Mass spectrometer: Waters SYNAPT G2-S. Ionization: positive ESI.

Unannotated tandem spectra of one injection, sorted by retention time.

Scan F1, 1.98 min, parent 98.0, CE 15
91.3 (100), 81.0 (78), 96.4 (76)

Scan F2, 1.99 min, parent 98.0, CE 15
85.1 (100)

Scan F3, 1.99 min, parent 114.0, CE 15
114.0 (100)

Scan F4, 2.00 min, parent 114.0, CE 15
89.5 (100), 95.1 (88), 51.6 (53), 82.7 (45), 68.6 (35)

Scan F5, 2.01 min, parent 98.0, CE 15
68.7 (100)

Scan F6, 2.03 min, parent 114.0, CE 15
65.1 (100), 99.2 (69), 63.7 (49), 59.9 (42), 80.3 (38), 58.5 (33)

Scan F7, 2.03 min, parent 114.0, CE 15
61.6 (100)

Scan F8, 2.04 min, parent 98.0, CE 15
70.2 (100)

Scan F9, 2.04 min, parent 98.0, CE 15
68.0 (100), 65.8 (53), 61.3 (43), 91.1 (42)

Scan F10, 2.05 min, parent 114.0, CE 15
61.6 (100), 96.6 (29)

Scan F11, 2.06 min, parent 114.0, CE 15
102.3 (100), 74.7 (20), 86.1 (20), 82.2 (19)

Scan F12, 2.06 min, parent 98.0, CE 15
73.9 (100)

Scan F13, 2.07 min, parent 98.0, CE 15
58.0 (100), 56.8 (87), 65.6 (36)

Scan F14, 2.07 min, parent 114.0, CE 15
89.4 (100), 114.0 (94)

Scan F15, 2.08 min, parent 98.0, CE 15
78.7 (100)

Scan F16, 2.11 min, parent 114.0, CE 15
72.9 (100), 98.7 (70)

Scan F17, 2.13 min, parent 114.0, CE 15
50.5 (100), 92.2 (78), 55.1 (76), 62.9 (49), 103.1 (49)

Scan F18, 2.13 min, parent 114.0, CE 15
114.0 (100)

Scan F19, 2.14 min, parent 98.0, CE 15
81.2 (100), 62.3 (90), 59.1 (38), 84.9 (33)

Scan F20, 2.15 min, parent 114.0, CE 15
88.7 (100)

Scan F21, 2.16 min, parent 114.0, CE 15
107.8 (100), 109.3 (71), 64.7 (71), 72.9 (67)

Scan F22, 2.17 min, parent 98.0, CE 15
87.4 (100), 93.5 (79), 64.5 (52), 64.3 (50), 59.9 (45)

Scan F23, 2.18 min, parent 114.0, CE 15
70.6 (100)

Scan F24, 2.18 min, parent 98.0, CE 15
73.5 (100)

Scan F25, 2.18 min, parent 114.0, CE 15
98.0 (100), 107.9 (89), 65.9 (79)

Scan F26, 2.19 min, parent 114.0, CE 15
91.2 (100), 78.5 (89), 72.6 (52)

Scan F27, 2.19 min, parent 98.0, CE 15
79.3 (100)

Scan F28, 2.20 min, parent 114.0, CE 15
58.6 (100), 86.7 (100), 85.0 (77)

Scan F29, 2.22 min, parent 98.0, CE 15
74.1 (100), 64.2 (75), 57.8 (71), 94.1 (62)

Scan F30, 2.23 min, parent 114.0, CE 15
60.1 (100), 52.8 (35), 114.0 (35), 83.4 (29)

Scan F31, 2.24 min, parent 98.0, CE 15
57.5 (100)

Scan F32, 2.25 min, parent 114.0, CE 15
61.4 (100), 100.4 (67), 71.6 (58)

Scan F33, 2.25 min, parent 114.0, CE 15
114.4 (100)

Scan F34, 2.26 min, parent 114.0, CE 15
85.4 (100), 109.9 (56), 60.9 (33), 101.2 (28)

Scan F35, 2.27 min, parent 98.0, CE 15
81.0 (100)

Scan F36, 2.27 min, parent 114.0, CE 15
94.2 (100), 69.4 (71)

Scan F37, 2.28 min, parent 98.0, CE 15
92.1 (100)

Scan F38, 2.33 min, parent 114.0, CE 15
99.7 (100), 66.8 (89)

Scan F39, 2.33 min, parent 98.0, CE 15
81.0 (100)

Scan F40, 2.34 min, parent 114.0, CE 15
58.8 (100), 63.4 (52), 100.4 (50), 59.7 (34)

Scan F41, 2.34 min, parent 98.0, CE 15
97.3 (100)

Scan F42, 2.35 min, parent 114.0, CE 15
89.8 (100), 103.0 (100)

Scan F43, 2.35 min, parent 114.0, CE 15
63.7 (100)

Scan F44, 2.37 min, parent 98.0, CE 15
77.9 (100), 87.1 (65), 93.2 (56)

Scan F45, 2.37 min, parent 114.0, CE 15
114.1 (100)

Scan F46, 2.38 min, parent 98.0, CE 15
60.7 (100)

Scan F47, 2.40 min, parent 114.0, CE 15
50.8 (100), 52.7 (74), 71.7 (72), 90.5 (54), 100.1 (38)

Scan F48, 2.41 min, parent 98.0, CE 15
92.5 (100)

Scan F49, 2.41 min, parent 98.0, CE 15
60.4 (100)

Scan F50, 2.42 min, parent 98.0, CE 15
59.6 (100)

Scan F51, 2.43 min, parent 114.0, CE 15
100.8 (100)

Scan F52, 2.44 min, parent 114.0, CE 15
71.4 (100), 84.2 (75), 91.6 (46), 112.4 (46), 63.9 (34)

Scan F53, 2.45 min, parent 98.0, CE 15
84.9 (100), 91.5 (69), 67.4 (32), 88.5 (31)

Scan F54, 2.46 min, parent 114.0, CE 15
72.9 (100)

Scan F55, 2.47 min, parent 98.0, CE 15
73.2 (100), 74.5 (63), 63.3 (60), 87.8 (29), 50.4 (28), 61.4 (22)

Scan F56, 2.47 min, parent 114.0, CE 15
98.1 (100)

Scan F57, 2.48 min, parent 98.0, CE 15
51.8 (100), 71.1 (91), 92.2 (86)

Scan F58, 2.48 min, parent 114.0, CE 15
107.0 (100)

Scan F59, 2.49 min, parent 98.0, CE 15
80.0 (100)

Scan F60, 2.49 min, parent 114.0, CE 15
51.1 (100)
